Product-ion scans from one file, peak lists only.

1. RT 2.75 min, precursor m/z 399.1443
• 399.1443 — 100

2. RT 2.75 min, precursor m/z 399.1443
• 103.0554 — 12
• 115.0539 — 24
• 117.0708 — 14
• 120.9265 — 8
• 127.0532 — 12
• 128.0621 — 34
• 128.0716 — 12
• 129.0697 — 100
• 129.0777 — 15
• 143.0508 — 13
• 145.0659 — 8
• 157.0649 — 48
• 160.1205 — 12
• 165.1120 — 10
• 171.1024 — 9
• 172.0519 — 21
• 173.0595 — 51
• 185.0589 — 28
• 185.0608 — 13
• 187.0747 — 45
• 196.0511 — 9
• 201.0567 — 12
• 203.0320 — 8
• 213.0551 — 9
• 231.0648 — 97
• 231.0742 — 62
• 353.0648 — 11
• 399.1448 — 30
